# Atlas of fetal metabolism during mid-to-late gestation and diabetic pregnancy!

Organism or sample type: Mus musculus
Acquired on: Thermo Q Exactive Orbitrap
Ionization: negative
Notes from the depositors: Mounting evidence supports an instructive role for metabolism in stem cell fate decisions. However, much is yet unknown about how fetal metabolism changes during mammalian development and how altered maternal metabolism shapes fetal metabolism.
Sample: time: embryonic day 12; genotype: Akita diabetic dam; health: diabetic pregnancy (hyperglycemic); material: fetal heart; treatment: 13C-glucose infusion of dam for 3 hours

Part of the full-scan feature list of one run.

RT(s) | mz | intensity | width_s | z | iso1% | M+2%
212 | 165.0289 | 1.7e4 | 22 | - | - | -
212 | 440.1388 | 1.7e4 | 19 | - | - | -
215 | 71.0123 | 1.4e5 | 45 | - | - | -
215 | 164.0006 | 1.3e5 | 32 | - | - | -
215 | 110.9740 | 1.2e5 | 22 | - | - | -
215 | 215.1273 | 9.9e4 | 83 | - | - | -
215 | 400.1357 | 5.0e4 | 38 | - | - | -
215 | 408.1126 | 4.3e4 | 22 | - | - | -
215 | 400.0523 | 2.6e4 | 48 | - | - | -
215 | 132.0560 | 2.0e4 | 29 | - | - | -
215 | 517.2141 | 1.8e4 | 29 | - | - | -
215 | 239.0910 | 1.4e4 | 13 | - | - | -
215 | 230.0115 | 1.3e4 | 22 | - | - | -
218 | 190.0704 | 2.2e5 | 45 | - | - | -
218 | 157.0489 | 1.8e5 | 16 | - | - | -
218 | 161.0074 | 9.6e4 | 26 | - | - | -
218 | 145.0593 | 5.9e4 | 51 | - | - | -
218 | 385.1268 | 4.7e4 | 26 | - | - | -
218 | 400.0898 | 4.6e4 | 26 | - | - | -
218 | 210.9846 | 4.3e4 | 35 | - | - | -
218 | 379.0135 | 2.8e4 | 16 | - | - | -
218 | 170.0192 | 2.0e4 | 29 | - | - | -
218 | 328.1055 | 1.8e4 | 19 | - | - | -
218 | 114.0181 | 1.7e4 | 45 | - | - | -
218 | 479.1215 | 1.4e4 | 41 | - | - | -
218 | 88.0024 | 1.2e4 | 35 | - | - | -
221 | 181.0255 | 2.0e5 | 61 | 1 | 6 | -
221 | 216.0862 | 7.7e4 | 51 | - | - | -
221 | 182.9544 | 7.5e4 | 45 | - | - | -
221 | 193.0805 | 7.3e4 | 48 | - | - | -
221 | 203.1022 | 3.2e4 | 35 | - | - | -
221 | 180.0398 | 2.8e4 | 58 | - | - | -
221 | 184.9527 | 2.4e4 | 35 | - | - | -
221 | 198.9526 | 2.3e4 | 76 | - | - | -
221 | 149.0591 | 1.9e4 | 83 | - | - | -
221 | 187.9983 | 1.9e4 | 22 | - | - | -
221 | 148.0057 | 1.7e4 | 29 | - | - | -
221 | 409.1808 | 1.7e4 | 22 | - | - | -
221 | 197.0413 | 1.4e4 | 13 | - | - | -
221 | 123.0547 | 1.3e4 | 42 | - | - | -
224 | 175.0595 | 7.8e4 | 48 | - | - | -
224 | 100.0024 | 5.5e4 | 32 | - | - | -
224 | 72.9915 | 4.1e4 | 45 | - | - | -
224 | 402.1514 | 4.1e4 | 29 | - | - | -
224 | 256.1542 | 2.9e4 | 13 | - | - | -
224 | 182.9473 | 2.7e4 | 51 | - | - | -
224 | 251.0773 | 2.4e4 | 42 | - | - | -
224 | 99.0067 | 2.0e4 | 16 | - | - | -
224 | 184.0445 | 1.9e4 | 35 | - | - | -
224 | 140.0336 | 1.4e4 | 29 | - | - | -
224 | 377.1038 | 1.4e4 | 25 | - | - | -
224 | 214.9866 | 1.4e4 | 32 | - | - | -
228 | 184.9663 | 5.1e4 | 48 | - | - | -
228 | 191.0737 | 3.5e4 | 51 | - | - | -
228 | 139.9972 | 3.4e4 | 32 | - | - | -
228 | 180.0321 | 2.5e4 | 61 | - | - | -
228 | 192.0771 | 1.9e4 | 35 | - | - | -
228 | 253.1287 | 1.8e4 | 41 | - | - | -
231 | 199.9980 | 6.3e4 | 35 | - | - | -
231 | 179.0099 | 4.9e4 | 42 | - | - | -
231 | 397.1265 | 2.9e4 | 16 | - | - | -
231 | 379.1702 | 2.8e4 | 29 | - | - | -
231 | 180.0650 | 2.4e4 | 64 | - | - | -
231 | 197.0569 | 2.0e4 | 58 | - | - | -
231 | 313.0709 | 1.9e4 | 22 | - | - | -
231 | 103.0271 | 1.9e4 | 73 | - | - | -
231 | 368.0274 | 1.5e4 | 13 | - | - | -
231 | 205.0235 | 1.3e4 | 13 | - | - | -
234 | 112.0499 | 1.6e5 | 38 | - | - | -
234 | 82.9525 | 9.5e4 | 22 | - | - | -
234 | 359.1229 | 5.7e4 | 52 | 1 | 25 | -
234 | 292.1389 | 4.6e4 | 38 | - | - | -
234 | 302.0633 | 4.4e4 | 13 | - | - | -
234 | 389.1040 | 3.6e4 | 29 | - | - | -
234 | 84.9496 | 3.1e4 | 16 | - | - | -
234 | 177.9904 | 3.1e4 | 32 | - | - | -
234 | 107.0592 | 3.0e4 | 48 | - | - | -
234 | 178.0082 | 2.6e4 | 29 | - | - | -
234 | 89.0406 | 2.6e4 | 86 | - | - | -
234 | 92.9996 | 2.1e4 | 22 | - | - | -
234 | 234.0968 | 1.9e4 | 38 | - | - | -
234 | 271.0383 | 1.7e4 | 16 | - | - | -
237 | 89.0164 | 1.3e5 | 16 | - | - | -
237 | 89.0118 | 1.2e5 | 22 | - | - | -
237 | 460.1737 | 9.7e4 | 74 | 1 | 30 | 29
237 | 89.0306 | 9.5e4 | 22 | - | - | -
237 | 199.0372 | 5.5e4 | 38 | - | - | -
237 | 350.1075 | 4.9e4 | 45 | - | - | -
237 | 296.0985 | 3.8e4 | 38 | - | - | -
237 | 92.0411 | 3.4e4 | 22 | - | - | -
237 | 198.0227 | 3.0e4 | 35 | - | - | -
237 | 164.0466 | 2.8e4 | 22 | - | - | -
237 | 326.1230 | 2.7e4 | 51 | - | - | -
237 | 164.0562 | 2.6e4 | 35 | - | - | -
237 | 298.1586 | 2.5e4 | 22 | - | - | -
237 | 120.0438 | 2.2e4 | 39 | - | - | -
237 | 164.0629 | 2.1e4 | 16 | - | - | -
237 | 182.9763 | 1.6e4 | 67 | - | - | -
240 | 89.0250 | 1.7e5 | 36 | - | - | -
240 | 89.0285 | 1.4e5 | 19 | - | - | -
240 | 89.0271 | 8.3e4 | 42 | - | - | -
240 | 147.0434 | 5.7e4 | 22 | - | - | -
240 | 90.0285 | 5.5e4 | 33 | - | - | -
240 | 328.0436 | 4.9e4 | 36 | - | - | -
240 | 301.1390 | 4.7e4 | 61 | - | - | -
240 | 197.0303 | 3.8e4 | 35 | - | - | -
240 | 327.0219 | 3.8e4 | 19 | - | - | -
240 | 199.0265 | 2.4e4 | 26 | - | - | -
240 | 288.9846 | 2.2e4 | 26 | - | - | -
240 | 138.9397 | 2.1e4 | 29 | - | - | -
240 | 202.0706 | 2.0e4 | 35 | - | - | -
240 | 187.0708 | 1.8e4 | 45 | - | - | -
240 | 179.0157 | 1.8e4 | 29 | - | - | -
240 | 166.1095 | 1.8e4 | 77 | - | - | -
240 | 126.0179 | 1.8e4 | 38 | - | - | -
240 | 178.0791 | 1.8e4 | 19 | - | - | -
240 | 293.1420 | 1.6e4 | 22 | - | - | -
240 | 375.1578 | 1.6e4 | 22 | - | - | -
240 | 226.9526 | 1.6e4 | 68 | - | - | -
240 | 114.9563 | 1.5e4 | 70 | - | - | -
240 | 169.1216 | 1.2e4 | 35 | - | - | -
243 | 193.0490 | 1.3e5 | 42 | - | - | -
243 | 250.0354 | 1.3e5 | 142 | - | - | -
243 | 186.0438 | 1.3e5 | 19 | 1 | 21 | 105
243 | 189.0471 | 1.1e5 | 22 | - | - | -
243 | 189.0537 | 1.0e5 | 13 | - | - | -
243 | 193.0605 | 6.2e4 | 19 | - | - | -
243 | 133.0487 | 6.0e4 | 32 | - | - | -
243 | 221.0107 | 5.7e4 | 16 | - | - | -
243 | 422.0853 | 5.5e4 | 22 | - | - | -
243 | 408.1390 | 4.8e4 | 22 | - | - | -
243 | 224.0209 | 4.0e4 | 16 | - | - | -
243 | 289.1392 | 3.5e4 | 42 | - | - | -
243 | 94.9887 | 3.3e4 | 48 | - | - | -
243 | 178.0425 | 2.9e4 | 29 | - | - | -
243 | 421.1665 | 2.7e4 | 105 | - | - | -
243 | 164.0933 | 2.6e4 | 13 | - | - | -
243 | 404.1288 | 2.5e4 | 26 | - | - | -
243 | 125.0227 | 2.3e4 | 45 | - | - | -
243 | 198.0029 | 1.9e4 | 77 | - | - | -
243 | 209.0891 | 1.6e4 | 36 | - | - | -
247 | 206.0452 | 1.6e5 | 142 | - | - | -
247 | 89.0264 | 1.5e5 | 29 | - | - | -
247 | 162.0213 | 1.3e5 | 33 | - | - | -
247 | 243.0607 | 8.7e4 | 33 | - | - | -
247 | 122.9657 | 7.0e4 | 124 | - | - | -
247 | 90.0230 | 5.2e4 | 22 | - | - | -
247 | 148.0597 | 3.9e4 | 39 | - | - | -
247 | 179.0575 | 3.6e4 | 42 | - | - | -
247 | 413.1657 | 3.0e4 | 26 | - | - | -
247 | 178.0243 | 3.0e4 | 42 | - | - | -
247 | 279.0375 | 2.7e4 | 26 | - | - | -
247 | 481.1912 | 2.0e4 | 19 | - | - | -
247 | 126.0292 | 1.9e4 | 23 | - | - | -
247 | 269.1018 | 1.7e4 | 42 | - | - | -
250 | 245.0765 | 1.4e5 | 29 | - | - | -
250 | 233.0824 | 1.0e5 | 23 | 1 | 21 | -
250 | 137.0227 | 9.8e4 | 33 | - | - | -
250 | 279.1243 | 5.9e4 | 23 | - | - | -
250 | 215.0457 | 4.0e4 | 121 | - | - | -
250 | 355.0960 | 3.8e4 | 102 | - | - | -
250 | 110.0231 | 3.6e4 | 130 | - | - | -
250 | 219.0759 | 3.5e4 | 29 | - | - | -
250 | 166.0294 | 3.2e4 | 134 | - | - | -
250 | 162.0755 | 3.1e4 | 29 | - | - | -
250 | 474.1888 | 3.1e4 | 42 | - | - | -
250 | 184.9316 | 3.1e4 | 77 | - | - | -
250 | 382.0515 | 3.0e4 | 36 | - | - | -
250 | 171.0031 | 2.7e4 | 55 | - | - | -
250 | 305.0863 | 2.4e4 | 36 | - | - | -
250 | 571.1557 | 2.0e4 | 23 | - | - | -
250 | 150.0213 | 1.9e4 | 35 | - | - | -
250 | 427.1101 | 1.7e4 | 16 | - | - | -
250 | 262.1435 | 1.4e4 | 26 | - | - | -
253 | 89.0342 | 1.9e5 | 29 | - | - | -
253 | 89.0010 | 1.6e5 | 23 | - | - | -
253 | 184.9663 | 5.2e4 | 35 | - | - | -
253 | 223.0378 | 4.3e4 | 26 | - | - | -
253 | 174.0391 | 2.8e4 | 45 | - | - | -
253 | 89.0411 | 2.5e4 | 166 | - | - | -
253 | 232.0860 | 2.3e4 | 19 | - | - | -
253 | 361.1489 | 2.3e4 | 64 | - | - | -
253 | 179.0543 | 2.2e4 | 36 | - | - | -
253 | 230.9847 | 1.7e4 | 125 | - | - | -
253 | 99.0056 | 1.7e4 | 61 | - | - | -
253 | 266.0093 | 1.6e4 | 74 | - | - | -
256 | 92.0096 | 1.2e5 | 19 | - | - | -
256 | 239.0385 | 9.0e4 | 26 | - | - | -
256 | 377.1403 | 6.9e4 | 145 | - | - | -
256 | 155.0332 | 6.3e4 | 29 | - | - | -
256 | 90.0034 | 4.9e4 | 29 | - | - | -
256 | 78.9938 | 4.6e4 | 26 | - | - | -
256 | 149.0542 | 4.3e4 | 29 | - | - | -
256 | 92.0212 | 4.2e4 | 39 | - | - | -
256 | 236.0922 | 3.4e4 | 23 | - | - | -
256 | 204.0499 | 3.2e4 | 23 | - | - | -
256 | 92.0372 | 2.7e4 | 39 | - | - | -
256 | 110.0343 | 2.7e4 | 52 | - | - | -
256 | 243.1224 | 1.9e4 | 64 | - | - | -
256 | 184.8929 | 1.9e4 | 80 | - | - | -
256 | 246.9603 | 1.9e4 | 207 | - | - | -
256 | 238.0424 | 1.8e4 | 16 | - | - | -
256 | 165.0301 | 1.8e4 | 45 | - | - | -
260 | 116.0336 | 1.5e5 | 68 | - | - | -
260 | 181.0159 | 1.3e5 | 23 | - | - | -
260 | 92.0361 | 7.8e4 | 36 | - | - | -
260 | 182.9546 | 7.5e4 | 61 | - | - | -
260 | 172.9563 | 4.2e4 | 93 | - | - | -
260 | 339.0487 | 3.8e4 | 13 | - | - | -
260 | 157.0114 | 3.3e4 | 20 | - | - | -
260 | 166.0759 | 3.2e4 | 144 | - | - | -
260 | 347.1094 | 3.1e4 | 33 | - | - | -
260 | 184.9872 | 2.8e4 | 90 | - | - | -
260 | 135.0814 | 2.8e4 | 29 | - | - | -
260 | 184.9509 | 2.7e4 | 109 | - | - | -
260 | 154.0240 | 2.6e4 | 36 | - | - | -
260 | 346.1174 | 2.4e4 | 20 | - | - | -
260 | 145.0125 | 2.2e4 | 32 | - | - | -
260 | 231.1224 | 1.8e4 | 29 | - | - | -
260 | 197.0804 | 1.8e4 | 52 | - | - | -
263 | 135.0296 | 2.1e5 | 29 | - | - | -
263 | 197.0205 | 1.7e5 | 26 | - | - | -
263 | 201.1116 | 1.3e5 | 45 | - | - | -
263 | 185.0802 | 1.1e5 | 42 | - | - | -
263 | 396.0698 | 8.4e4 | 16 | - | - | -
263 | 226.0819 | 7.5e4 | 32 | - | - | -
263 | 89.0341 | 6.3e4 | 26 | - | - | -
263 | 130.1015 | 5.3e4 | 20 | - | - | -
263 | 173.9825 | 4.2e4 | 20 | - | - | -
263 | 166.0599 | 3.5e4 | 48 | - | - | -
263 | 291.0392 | 3.4e4 | 36 | - | - | -
263 | 159.0282 | 3.4e4 | 39 | - | - | -
263 | 306.0669 | 3.1e4 | 20 | - | - | -
263 | 448.1735 | 2.9e4 | 55 | - | - | -
263 | 159.0758 | 2.9e4 | 16 | - | - | -
263 | 372.1030 | 2.8e4 | 16 | - | - | -
263 | 151.9799 | 2.3e4 | 19 | - | - | -
263 | 122.0707 | 2.1e4 | 45 | - | - | -
263 | 260.1280 | 1.9e4 | 125 | - | - | -
263 | 393.0704 | 1.7e4 | 32 | - | - | -
263 | 195.0859 | 1.7e4 | 16 | - | - | -
263 | 214.0699 | 1.7e4 | 64 | - | - | -
263 | 241.0706 | 1.4e4 | 52 | - | - | -
263 | 236.1723 | 1.3e4 | 45 | - | - | -
266 | 89.0445 | 1.5e5 | 20 | - | - | -
266 | 270.1006 | 7.2e4 | 39 | - | - | -
266 | 207.0759 | 6.1e4 | 29 | - | - | -
266 | 183.0267 | 4.6e4 | 61 | - | - | -
266 | 339.1214 | 2.0e4 | 26 | - | - | -
266 | 150.0155 | 1.9e4 | 32 | - | - | -
266 | 107.0486 | 1.2e4 | 29 | - | - | -
270 | 119.0333 | 1.8e5 | 55 | - | - | -
270 | 281.0977 | 1.5e5 | 16 | - | - | -
270 | 308.0719 | 7.7e4 | 16 | - | - | -
270 | 363.0888 | 3.7e4 | 26 | - | - | -
270 | 130.0898 | 3.2e4 | 13 | - | - | -
270 | 342.1198 | 2.9e4 | 13 | - | - | -
270 | 213.0112 | 2.3e4 | 25 | - | - | -
270 | 142.0856 | 2.1e4 | 83 | - | - | -
273 | 236.9785 | 9.9e4 | 19 | - | - | -
273 | 302.0342 | 7.0e4 | 19 | - | - | -
273 | 444.1965 | 4.3e4 | 36 | - | - | -
273 | 136.0057 | 4.2e4 | 32 | - | - | -
273 | 130.1247 | 3.6e4 | 29 | - | - | -
273 | 196.0714 | 3.1e4 | 35 | - | - | -
273 | 358.0522 | 2.9e4 | 13 | - | - | -
273 | 484.1613 | 2.9e4 | 13 | - | - | -
273 | 267.0821 | 2.3e4 | 16 | - | - | -
273 | 179.9569 | 1.6e4 | 13 | - | - | -
276 | 103.0132 | 1.7e5 | 29 | - | - | -
276 | 152.0083 | 1.6e5 | 25 | - | - | -
276 | 176.0548 | 1.2e5 | 32 | 1 | 20 | -
276 | 220.0915 | 1.0e5 | 32 | 1 | 18 | 14
276 | 158.1169 | 1.0e5 | 39 | 1 | 12 | -
276 | 280.0773 | 9.4e4 | 19 | 1 | 26 | 24
276 | 251.0306 | 9.2e4 | 25 | - | - | -
276 | 239.9860 | 8.3e4 | 19 | 1 | 27 | -
276 | 328.0980 | 6.4e4 | 13 | - | - | -
276 | 300.1186 | 6.1e4 | 29 | - | - | -
276 | 130.0699 | 5.4e4 | 32 | - | - | -
276 | 101.9792 | 4.5e4 | 29 | - | - | -
276 | 235.9522 | 3.5e4 | 25 | - | - | -
276 | 283.0874 | 3.4e4 | 16 | - | - | -
276 | 123.9871 | 3.3e4 | 22 | - | - | -
276 | 322.1126 | 2.3e4 | 29 | - | - | -
276 | 124.9823 | 2.3e4 | 16 | - | - | -
276 | 145.9690 | 1.9e4 | 19 | - | - | -
276 | 148.9685 | 1.9e4 | 13 | - | - | -
276 | 265.1027 | 1.8e4 | 16 | - | - | -
276 | 161.0916 | 1.8e4 | 13 | - | - | -
276 | 286.0894 | 1.6e4 | 25 | - | - | -
276 | 449.1759 | 1.5e4 | 26 | - | - | -
276 | 180.0286 | 1.4e4 | 32 | - | - | -
276 | 130.0924 | 1.4e4 | 22 | - | - | -
276 | 291.0230 | 1.3e4 | 13 | - | - | -
276 | 130.0936 | 1.1e4 | 16 | - | - | -
279 | 264.1077 | 9.8e4 | 39 | - | - | -
279 | 179.0652 | 5.1e4 | 29 | - | - | -
279 | 208.0713 | 2.2e4 | 32 | - | - | -
279 | 349.0845 | 2.2e4 | 19 | - | - | -
279 | 341.1176 | 2.0e4 | 16 | - | - | -
279 | 185.0914 | 1.9e4 | 42 | - | - | -
279 | 320.0831 | 1.7e4 | 19 | - | - | -
279 | 202.1148 | 1.6e4 | 36 | - | - | -
282 | 157.0148 | 1.5e5 | 32 | - | - | -
282 | 160.0962 | 1.2e5 | 39 | - | - | -
282 | 182.9337 | 7.4e4 | 48 | - | - | -
282 | 130.0684 | 4.7e4 | 26 | - | - | -
282 | 348.0895 | 4.4e4 | 39 | - | - | -
282 | 250.0666 | 3.6e4 | 22 | - | - | -
282 | 310.0953 | 3.1e4 | 32 | - | - | -
282 | 151.0244 | 2.7e4 | 22 | - | - | -
282 | 166.0279 | 2.5e4 | 45 | - | - | -
282 | 220.1177 | 2.0e4 | 32 | - | - | -
282 | 245.0290 | 1.9e4 | 19 | - | - | -
282 | 100.0513 | 1.7e4 | 32 | - | - | -
282 | 130.0128 | 1.6e4 | 22 | - | - | -
282 | 182.0479 | 1.4e4 | 13 | - | - | -
282 | 257.0879 | 1.3e4 | 22 | - | - | -
285 | 202.1069 | 1.5e5 | 45 | 1 | 12 | -
285 | 112.0217 | 1.2e5 | 32 | - | - | -
285 | 158.0182 | 6.3e4 | 29 | 1 | 19 | -
285 | 113.0250 | 4.6e4 | 29 | - | - | -
285 | 184.0964 | 4.1e4 | 32 | - | - | -
285 | 278.1232 | 3.1e4 | 35 | - | - | -
285 | 131.0081 | 2.2e4 | 22 | - | - | -
285 | 160.9476 | 1.5e4 | 35 | - | - | -
285 | 215.1022 | 1.4e4 | 22 | - | - | -
285 | 200.0017 | 1.3e4 | 16 | - | - | -
288 | 187.0708 | 1.4e5 | 29 | 1 | 9 | -
288 | 390.1322 | 1.2e5 | 39 | 1 | 19 | -
288 | 209.0399 | 5.8e4 | 22 | - | - | -
288 | 266.0618 | 5.5e4 | 22 | - | - | -
288 | 195.0428 | 4.7e4 | 26 | - | - | -
288 | 188.0347 | 3.6e4 | 16 | - | - | -
288 | 233.0200 | 3.6e4 | 13 | - | - | -
288 | 476.1685 | 2.6e4 | 48 | - | - | -
288 | 166.0775 | 2.5e4 | 82 | - | - | -
288 | 253.0487 | 2.4e4 | 29 | - | - | -
288 | 142.9944 | 1.9e4 | 48 | - | - | -
288 | 203.0546 | 1.9e4 | 41 | - | - | -
288 | 127.0496 | 1.8e4 | 58 | - | - | -
288 | 198.0531 | 1.4e4 | 13 | - | - | -
288 | 418.1812 | 1.3e4 | 32 | - | - | -
292 | 126.0180 | 1.2e5 | 26 | 1 | 12 | -
292 | 231.0220 | 7.8e4 | 19 | - | - | -
292 | 317.0990 | 7.7e4 | 32 | - | - | -
292 | 150.0378 | 6.7e4 | 22 | - | - | -
292 | 144.9737 | 5.6e4 | 162 | - | - | -
292 | 233.0652 | 4.3e4 | 26 | - | - | -
292 | 118.0493 | 4.2e4 | 68 | - | - | -
292 | 296.0720 | 3.6e4 | 16 | - | - | -
292 | 283.1320 | 3.4e4 | 19 | - | - | -
292 | 168.0260 | 3.2e4 | 13 | - | - | -
292 | 357.1322 | 2.9e4 | 13 | - | - | -
292 | 268.0583 | 2.3e4 | 22 | - | - | -
292 | 100.0387 | 2.2e4 | 41 | - | - | -
292 | 189.0865 | 2.1e4 | 35 | - | - | -
292 | 239.0854 | 2.0e4 | 19 | - | - | -
292 | 512.2518 | 1.7e4 | 32 | - | - | -
292 | 148.0226 | 1.6e4 | 16 | - | - | -
292 | 219.0968 | 1.5e4 | 13 | - | - | -
292 | 244.1177 | 1.4e4 | 13 | - | - | -
292 | 82.0282 | 1.2e4 | 19 | - | - | -
295 | 139.0132 | 2.1e5 | 26 | - | - | -
295 | 199.0708 | 2.1e5 | 25 | 1 | 18 | -
295 | 267.0723 | 1.2e5 | 32 | 1 | 13 | -
295 | 203.0657 | 1.0e5 | 22 | - | - | -
295 | 95.0234 | 6.8e4 | 22 | - | - | -
295 | 74.0231 | 6.0e4 | 25 | - | - | -
295 | 184.9665 | 4.4e4 | 16 | - | - | -
295 | 321.0569 | 3.2e4 | 32 | - | - | -
295 | 192.0319 | 3.2e4 | 25 | - | - | -
295 | 171.0281 | 3.1e4 | 41 | - | - | -
295 | 153.0288 | 3.1e4 | 29 | - | - | -
295 | 182.0112 | 2.4e4 | 22 | - | - | -
295 | 104.0336 | 2.1e4 | 19 | - | - | -
295 | 108.0108 | 1.9e4 | 13 | - | - | -
295 | 266.0884 | 1.9e4 | 22 | - | - | -
295 | 171.0396 | 1.7e4 | 13 | - | - | -
295 | 134.0805 | 1.5e4 | 22 | - | - | -
295 | 203.0908 | 1.5e4 | 29 | - | - | -
295 | 237.0539 | 1.4e4 | 16 | - | - | -
295 | 155.0808 | 1.4e4 | 19 | - | - | -
295 | 125.0591 | 1.1e4 | 35 | - | - | -
298 | 126.9033 | 1.4e5 | 22 | - | - | -
298 | 284.0140 | 8.9e4 | 13 | - | - | -
298 | 130.0493 | 8.6e4 | 35 | - | - | -
298 | 155.0332 | 8.5e4 | 26 | - | - | -
298 | 225.0631 | 7.9e4 | 19 | - | - | -
298 | 414.1686 | 6.0e4 | 13 | - | - | -
298 | 373.0012 | 5.9e4 | 16 | - | - | -
298 | 80.9722 | 4.7e4 | 9 | - | - | -
298 | 320.1599 | 4.4e4 | 16 | - | - | -
298 | 404.1654 | 3.0e4 | 44 | - | - | -
298 | 368.0709 | 3.0e4 | 12 | - | - | -
298 | 182.9734 | 2.8e4 | 38 | - | - | -
298 | 176.0006 | 2.8e4 | 19 | - | - | -
298 | 569.1615 | 2.7e4 | 82 | - | - | -
298 | 249.0883 | 1.9e4 | 35 | - | - | -
